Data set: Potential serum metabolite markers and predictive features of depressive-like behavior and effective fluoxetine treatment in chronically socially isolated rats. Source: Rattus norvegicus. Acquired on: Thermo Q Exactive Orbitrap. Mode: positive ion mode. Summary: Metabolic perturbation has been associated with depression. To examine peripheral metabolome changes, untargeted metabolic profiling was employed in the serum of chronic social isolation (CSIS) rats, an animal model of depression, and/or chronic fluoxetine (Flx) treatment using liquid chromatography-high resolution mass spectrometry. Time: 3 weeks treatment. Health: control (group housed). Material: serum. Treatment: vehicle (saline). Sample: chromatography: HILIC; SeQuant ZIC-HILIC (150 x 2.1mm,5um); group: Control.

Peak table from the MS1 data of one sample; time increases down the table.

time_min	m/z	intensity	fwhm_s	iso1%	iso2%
4.37	500.3027	7.0e5	26	28	-
4.37	205.1332	4.9e5	13	-	-
4.37	464.2820	4.9e5	26	33	-
4.37	197.0739	3.0e5	13	-	-
4.37	482.2925	2.2e5	20	34	-
4.37	647.3377	2.2e5	16	29	-
4.37	531.3088	2.1e5	20	31	-
4.37	490.1914	1.2e5	17	-	-
4.37	194.1174	1.0e5	23	-	-
4.37	184.0600	9.7e4	23	-	-
4.37	628.4035	8.3e4	13	-	-
4.37	227.0831	8.1e4	33	-	-
4.37	293.1311	6.8e4	23	-	-
4.37	137.0707	4.1e4	26	-	-
4.37	492.1876	3.8e4	17	-	-
4.37	269.0950	3.6e4	23	-	-
4.37	211.1076	3.4e4	23	-	-
4.37	164.0398	2.8e4	13	-	-
4.37	144.0805	2.7e4	23	-	-
4.42	258.2783	1.0e6	16	16	-
4.42	505.1925	3.9e5	13	23	-
4.42	191.0633	3.7e5	20	12	-
4.42	235.0893	2.7e5	23	15	-
4.42	132.0806	2.0e5	20	-	-
4.42	137.0456	1.8e5	13	-	-
4.42	120.0806	1.7e5	20	-	-
4.42	63.2740	1.7e5	20	-	-
4.42	251.0766	1.6e5	13	-	-
4.42	526.2634	1.5e5	20	-	-
4.42	180.0473	1.5e5	20	-	-
4.42	293.1407	1.2e5	17	-	-
4.42	233.1123	1.1e5	16	-	-
4.42	131.0727	6.1e4	23	-	-
4.42	236.0216	5.3e4	16	-	-
4.42	208.0966	4.9e4	30	-	-
4.42	162.0369	3.6e4	20	-	-
4.42	171.0913	3.5e4	13	-	-
4.42	105.0445	3.1e4	23	-	-
4.42	134.0261	2.8e4	30	-	-
4.42	194.1537	2.6e4	20	-	-
4.42	223.9884	2.2e4	20	-	-
4.48	188.2005	6.6e5	13	-	-
4.48	256.2622	1.8e5	16	-	-
4.48	68.5672	1.5e5	13	-	-
4.48	244.2266	1.5e5	23	-	-
4.48	265.1283	1.0e5	16	-	-
4.48	240.1957	9.7e4	13	-	-
4.48	222.1844	9.4e4	17	-	-
4.48	229.1181	8.1e4	20	-	-
4.48	139.1227	6.9e4	20	-	-
4.48	390.3357	6.9e4	33	-	-
4.48	247.0380	6.8e4	13	-	-
4.48	61.0411	6.1e4	23	-	-
4.48	252.0914	5.7e4	17	-	-
4.48	164.0526	5.6e4	20	-	-
4.48	131.1623	4.6e4	30	-	-
4.48	200.0915	4.5e4	20	-	-
4.48	173.1070	4.0e4	13	-	-
4.48	383.0335	3.6e4	23	-	-
4.48	117.0738	3.5e4	130	-	-
4.48	149.0418	3.2e4	33	-	-
4.48	455.2673	3.1e4	13	-	-
4.48	107.0603	3.1e4	93	-	-
4.48	126.0547	2.8e4	20	-	-
4.48	516.3168	2.7e4	26	-	-
4.48	97.0394	2.7e4	90	-	-
4.48	226.1438	2.1e4	20	-	-
4.53	178.1335	4.9e5	13	-	-
4.53	342.3357	3.8e5	26	23	-
4.53	132.0442	2.9e5	23	-	-
4.53	366.3356	1.6e5	26	27	-
4.53	423.2296	8.3e4	13	-	-
4.53	368.3516	7.5e4	33	-	-
4.53	267.1334	6.1e4	30	-	-
4.53	186.2215	6.1e4	20	-	-
4.53	146.0598	5.2e4	30	-	-
4.53	285.1434	3.5e4	33	-	-
4.59	104.1068	1.6e6	13	6	-
4.59	88.0392	7.3e5	83	-	-
4.59	60.0446	7.1e5	37	-	-
4.59	74.0963	6.0e5	26	-	-
4.59	334.2942	5.8e5	13	18	-
4.59	239.1204	4.4e5	17	14	-
4.59	196.1692	3.6e5	13	-	-
4.59	449.2457	3.5e5	13	26	-
4.59	329.1092	3.0e5	23	-	-
4.59	106.0649	2.4e5	13	-	-
4.59	370.3668	2.1e5	26	17	-
4.59	139.0498	2.0e5	13	-	-
4.59	434.3830	1.8e5	13	-	-
4.59	279.1152	1.4e5	13	-	-
4.59	83.0515	9.8e4	20	-	-
4.59	418.3152	6.8e4	23	-	-
4.59	378.0776	6.7e4	30	-	-
4.59	423.1938	6.6e4	23	-	-
4.59	600.3731	6.2e4	23	-	-
4.59	61.0414	5.5e4	63	-	-
4.59	227.1383	5.3e4	43	-	-
4.59	253.0244	5.0e4	27	-	-
4.59	350.2317	4.7e4	13	-	-
4.59	109.0714	4.5e4	73	-	-
4.59	310.1578	4.4e4	20	-	-
4.59	209.1379	4.2e4	143	-	-
4.59	131.0895	3.4e4	70	-	-
4.59	328.3198	3.2e4	20	-	-
4.59	129.1021	2.8e4	93	-	-
4.59	76.0393	2.6e4	87	-	-
4.59	124.0873	2.1e4	23	-	-
4.64	151.0863	8.4e5	20	9	-
4.64	138.1275	7.7e5	17	9	-
4.64	134.0541	1.8e5	17	-	-
4.64	268.1031	1.7e5	13	-	-
4.64	312.1295	1.6e5	17	-	-
4.64	163.1227	1.1e5	17	-	-
4.64	317.1851	9.8e4	20	-	-
4.64	180.0876	9.8e4	17	-	-
4.64	134.0525	8.2e4	20	-	-
4.64	117.0571	6.1e4	26	-	-
4.64	83.0803	5.0e4	46	-	-
4.64	480.2765	4.6e4	30	-	-
4.64	116.0493	3.8e4	17	-	-
4.64	530.2953	3.0e4	17	-	-
4.64	121.1010	2.5e4	43	-	-
4.70	175.0863	1.3e6	20	11	-
4.70	248.0693	9.9e5	20	8	4
4.70	708.1405	6.7e5	17	34	16
4.70	478.1049	5.3e5	17	17	8
4.70	118.0649	3.8e5	27	8	-
4.70	231.0429	3.7e5	20	-	-
4.70	150.1275	3.1e5	13	-	-
4.70	374.2891	2.9e5	17	20	-
4.70	151.1227	2.6e5	23	-	-
4.70	461.0782	1.9e5	20	19	-
4.70	157.0758	1.1e5	23	-	-
4.70	221.1280	1.1e5	20	-	-
4.70	249.1015	9.8e4	13	-	-
4.70	230.2111	9.7e4	17	-	-
4.70	498.2875	9.3e4	30	32	-
4.70	691.1136	8.7e4	17	-	-
4.70	281.0945	7.8e4	27	-	-
4.70	515.3136	7.5e4	40	-	-
4.70	133.0520	7.0e4	27	-	-
4.70	214.0163	6.6e4	33	-	-
4.70	215.9955	5.6e4	17	-	-
4.70	247.0862	5.5e4	13	-	-
4.70	364.0949	4.7e4	17	-	-
4.70	462.2661	4.5e4	30	-	-
4.70	298.3461	2.7e4	50	-	-
4.70	194.0922	2.4e4	13	-	-
4.75	406.3517	5.5e5	17	21	-
4.75	136.0391	2.7e5	20	-	-
4.75	182.1537	2.1e5	30	-	-
4.75	135.0571	1.3e5	20	-	-
4.75	154.0496	1.3e5	20	-	-
4.75	234.0061	9.9e4	20	-	-
4.75	331.2120	7.6e4	20	-	-
4.75	156.0414	4.9e4	37	-	-
4.75	134.0705	4.6e4	23	-	-
4.75	838.1470	2.6e4	13	-	-
4.81	306.2631	5.3e5	17	19	-
4.81	121.0395	4.3e5	17	7	-
4.81	160.1329	3.6e5	17	-	-
4.81	297.1007	1.5e5	27	-	-
4.81	202.2162	1.1e5	13	-	-
4.81	369.0853	5.1e4	13	-	-
4.86	137.0456	2.5e5	13	-	-
4.86	184.0966	1.8e5	23	-	-
4.86	140.0472	6.9e4	17	-	-
4.86	209.0723	6.6e4	17	-	-
4.86	159.1238	3.4e4	33	-	-
4.86	141.0099	2.3e4	17	-	-
4.92	240.1143	1.0e6	17	17	29
4.92	400.1148	8.2e5	70	21	28
4.92	168.0653	7.9e5	27	9	-
4.92	280.1536	1.1e5	17	-	-
4.92	125.1071	1.0e5	27	-	-
4.92	245.0913	9.8e4	33	-	-
4.92	372.3465	8.4e4	17	-	-
4.92	308.1166	7.7e4	20	-	-
4.92	378.3206	7.7e4	17	-	-
4.92	199.1439	6.2e4	17	-	-
4.92	191.0810	5.7e4	17	-	-
4.92	508.0863	4.9e4	13	-	-
4.92	122.0599	4.8e4	50	-	-
4.92	521.0847	4.7e4	10	-	-
4.92	220.0812	3.7e4	40	-	-
4.92	200.2005	3.7e4	13	-	-
4.92	123.0804	3.1e4	67	-	-
4.92	316.2838	2.1e4	20	-	-
4.92	402.3568	1.8e4	47	-	-
4.97	150.0547	8.4e5	30	9	-
4.97	60.0446	5.5e5	27	-	-
4.97	225.1229	2.9e5	20	11	-
4.97	320.2423	1.4e5	17	22	-
4.97	243.1334	1.0e5	20	-	-
4.97	296.1979	6.8e4	13	-	-
4.97	301.1386	6.5e4	17	-	-
4.97	137.0587	6.1e4	13	-	-
4.97	233.0740	5.5e4	13	-	-
4.97	279.0973	3.8e4	20	-	-
4.97	151.0462	2.4e4	57	-	-
5.03	177.0391	8.1e5	20	6	-
5.03	219.1740	5.6e5	17	16	-
5.03	291.0485	2.3e5	23	-	-
5.03	170.1173	1.8e5	53	-	-
5.03	585.2696	1.5e5	17	36	-
5.03	199.0211	1.3e5	20	-	-
5.03	564.0639	1.1e5	17	-	-
5.03	141.0181	7.7e4	20	-	-
5.03	340.2508	7.2e4	17	-	-
5.03	95.0126	6.2e4	20	-	-
5.03	250.0376	5.8e4	20	-	-
5.03	274.0222	5.0e4	17	-	-
5.03	113.0232	4.9e4	17	-	-
5.03	426.0122	4.0e4	17	-	-
5.03	111.0075	3.9e4	17	-	-
5.03	423.2742	3.7e4	37	-	-
5.03	152.0703	3.6e4	127	-	-
5.03	296.0038	3.2e4	17	-	-
5.03	551.0659	3.0e4	17	-	-
5.03	221.0030	2.5e4	23	-	-
5.03	149.0417	2.4e4	30	-	-
5.03	189.0794	2.3e4	47	-	-
5.03	232.0812	1.9e4	13	-	-
5.09	204.1381	1.1e6	13	12	-
5.09	194.0657	7.8e5	20	7	-
5.09	283.1104	3.0e5	17	-	-
5.09	173.0959	2.3e5	13	-	-
5.09	325.0846	1.9e5	20	14	-
5.09	129.0180	1.8e5	20	-	-
5.09	162.0547	1.4e5	20	-	-
5.09	156.1381	1.3e5	17	-	-
5.09	180.1017	9.0e4	47	-	-
5.09	421.0572	6.7e4	20	-	-
5.09	528.2794	5.9e4	27	-	-
5.09	265.1103	5.3e4	17	-	-
5.09	145.1010	4.9e4	13	-	-
5.09	450.3777	3.9e4	30	-	-
5.09	332.2789	3.8e4	23	-	-
5.09	458.2011	3.2e4	23	-	-
5.14	174.1850	1.6e5	17	-	-
5.14	231.0972	1.2e5	20	-	-
5.14	252.1719	1.1e5	13	-	-
5.14	288.2526	9.2e4	27	-	-
5.14	537.1334	6.2e4	13	-	-
5.14	572.3417	4.8e4	23	-	-
5.14	150.0912	3.6e4	13	-	-
5.14	347.0663	3.3e4	23	-	-
5.20	345.2529	4.6e5	13	19	-
5.20	214.1797	2.4e5	13	-	-
5.20	247.0919	1.5e5	17	-	-
5.20	220.0998	6.9e4	17	-	-
5.20	324.0740	6.7e4	30	-	-
5.20	269.0738	6.2e4	17	-	-
5.20	202.1433	6.1e4	27	-	-
5.20	149.1072	4.5e4	37	-	-
5.20	414.1304	4.3e4	43	-	-
5.20	148.0363	3.1e4	53	-	-
5.20	170.0810	2.7e4	30	-	-
5.20	269.1490	2.5e4	17	-	-
5.20	158.1538	2.1e4	17	-	-
5.20	238.1150	1.9e4	30	-	-
5.25	229.1179	1.1e6	20	8	-
5.25	211.0686	1.0e6	20	8	-
5.25	152.0495	1.0e6	30	-	-
5.25	168.0653	8.0e5	20	-	-
5.25	247.1283	5.5e5	20	11	-
5.25	124.1119	4.9e5	20	8	-
5.25	137.1072	4.8e5	20	7	-
5.25	206.0842	4.7e5	37	9	-
5.25	171.0761	4.4e5	20	-	-
5.25	172.0601	2.9e5	20	-	-
5.25	267.0969	2.5e5	17	13	-
5.25	84.0442	2.5e5	53	-	-
5.25	129.0656	2.5e5	20	-	-
5.25	120.0442	2.4e5	20	-	-
5.25	269.1102	2.2e5	17	10	-
5.25	253.1176	1.8e5	20	-	-
5.25	138.0912	1.8e5	33	-	-
5.25	350.2893	1.5e5	17	-	-
5.25	294.1691	1.3e5	17	-	-
5.25	131.0160	1.1e5	57	-	-
5.25	228.1954	1.1e5	53	-	-
5.25	210.0912	1.0e5	33	-	-
5.25	187.1074	1.0e5	20	-	-
5.25	188.1279	9.0e4	20	-	-
5.25	278.0936	8.6e4	67	-	-
5.25	560.4300	7.8e4	20	35	-
5.25	271.1283	7.4e4	23	-	-
5.25	190.1071	6.6e4	20	-	-
5.25	115.0500	6.5e4	17	-	-
5.25	186.1486	6.3e4	13	-	-
5.25	171.1377	5.9e4	232	-	-
5.25	267.1713	5.0e4	60	-	-
5.25	238.1115	5.0e4	33	-	-
5.25	151.0961	4.9e4	120	-	-
5.25	132.0112	4.7e4	37	-	-
5.25	85.0105	4.6e4	57	-	-
5.25	384.3462	4.5e4	87	29	-
5.25	227.0426	4.3e4	13	-	-
5.25	100.0214	4.2e4	53	-	-
5.25	71.0127	4.2e4	136	-	-
5.25	154.0454	4.1e4	67	-	-
5.25	85.0395	4.1e4	53	-	-
5.25	143.0814	3.8e4	30	-	-
5.25	412.1623	3.7e4	13	-	-
5.25	147.0763	3.5e4	27	-	-
5.25	120.0654	3.5e4	63	-	-
5.25	169.0969	3.3e4	27	-	-
5.25	167.0700	3.2e4	23	-	-
5.25	280.0907	3.2e4	73	-	-
5.25	345.2167	3.2e4	13	-	-
5.25	264.0782	3.0e4	57	-	-
5.25	289.0786	3.0e4	13	-	-
5.25	227.0910	2.9e4	13	-	-
5.25	294.2268	2.9e4	80	-	-
5.25	177.0656	2.3e4	60	-	-
5.25	94.0650	2.2e4	37	-	-
5.25	192.1380	2.2e4	30	-	-
5.25	188.0738	2.0e4	33	-	-
5.25	150.0467	1.9e4	27	-	-
5.31	377.1447	1.2e6	20	19	-
5.31	318.2268	9.4e4	20	-	-
5.31	102.0370	6.1e4	97	-	-
5.31	124.0967	5.8e4	17	-	-
5.31	142.0861	3.4e4	47	-	-
5.31	182.0810	3.3e4	40	-	-
5.31	427.1161	2.8e4	23	-	-
5.31	170.0921	2.5e4	13	-	-
5.31	112.0755	2.4e4	77	-	-
5.31	526.2637	2.1e4	33	-	-
5.36	395.1440	1.9e5	27	21	-
5.36	262.2006	1.1e5	17	-	-
5.36	399.1264	9.4e4	20	-	-
5.36	156.0653	5.3e4	17	-	-
5.36	100.0392	4.6e4	97	-	-
5.36	338.3408	3.9e4	93	-	-
5.36	296.0425	3.4e4	20	-	-
5.36	149.0416	3.1e4	20	-	-
5.36	535.2492	2.1e4	13	-	-
5.36	136.0755	1.9e4	30	-	-
5.42	183.0684	4.7e5	17	-	-
5.42	512.4666	3.8e5	17	31	-
5.42	158.1174	1.7e5	17	-	-
5.42	196.1694	1.4e5	17	-	-
5.42	538.4821	1.0e5	17	43	-
5.42	582.2896	1.0e5	20	24	-
5.42	530.2952	7.7e4	30	28	-
5.42	136.1119	4.7e4	23	-	-
5.42	526.4823	4.6e4	13	-	-
5.42	165.0577	4.5e4	17	-	-
5.42	172.0424	4.2e4	30	-	-
5.42	234.2059	3.5e4	20	-	-
5.42	86.0234	2.9e4	83	-	-
5.42	191.0449	2.7e4	20	-	-
5.42	185.0638	2.7e4	17	-	-
5.42	208.0800	2.4e4	27	-	-
5.42	558.3263	2.3e4	13	-	-
5.42	230.0455	2.0e4	23	-	-
5.48	281.1060	2.7e5	23	14	-
5.48	510.4510	1.7e5	17	-	-
5.48	135.0915	9.2e4	17	-	-
5.48	317.9705	9.1e4	20	-	-
5.48	315.9728	8.1e4	20	-	-
5.48	498.4505	6.4e4	13	-	-
5.48	142.1225	6.1e4	23	-	-
5.48	160.1330	5.8e4	17	-	-
5.48	557.1383	4.0e4	17	-	-
5.48	223.1437	3.4e4	23	-	-
5.48	268.9697	3.0e4	13	-	-
5.48	139.0864	2.4e4	37	-	-
5.48	172.9561	2.4e4	43	-	-
5.53	113.0344	9.4e5	13	4	-
5.53	245.0763	5.2e5	17	-	-
5.53	128.0704	1.5e5	23	-	-
5.53	127.0864	1.4e5	20	-	-
5.53	489.1453	1.4e5	13	-	-
5.53	484.4351	1.3e5	17	-	-
5.53	267.0581	1.2e5	20	-	-
5.53	550.3917	6.0e4	20	37	-
5.53	262.1028	3.3e4	13	-	-
5.53	511.1281	3.1e4	13	-	-
5.53	162.0758	2.8e4	47	-	-
5.53	125.0708	2.5e4	57	-	-
5.53	197.0918	2.2e4	27	-	-
5.59	232.1288	1.5e6	20	10	-
5.59	585.2696	7.6e5	17	37	8
5.59	215.1023	5.4e5	20	11	-
5.59	329.1270	2.8e5	27	13	-
5.59	225.0060	2.2e5	20	-	-
5.59	173.0918	2.2e5	20	-	-
5.59	145.0493	1.7e5	20	-	-
5.59	242.0323	1.7e5	20	-	-
5.59	294.1266	1.6e5	17	-	-
5.59	180.0653	1.6e5	20	-	-
5.59	394.1700	1.5e5	17	-	-
5.59	254.1105	1.3e5	20	-	-
5.59	202.0529	1.2e5	17	-	-
5.59	208.0640	1.2e5	27	-	-
5.59	476.3729	6.7e4	13	-	-
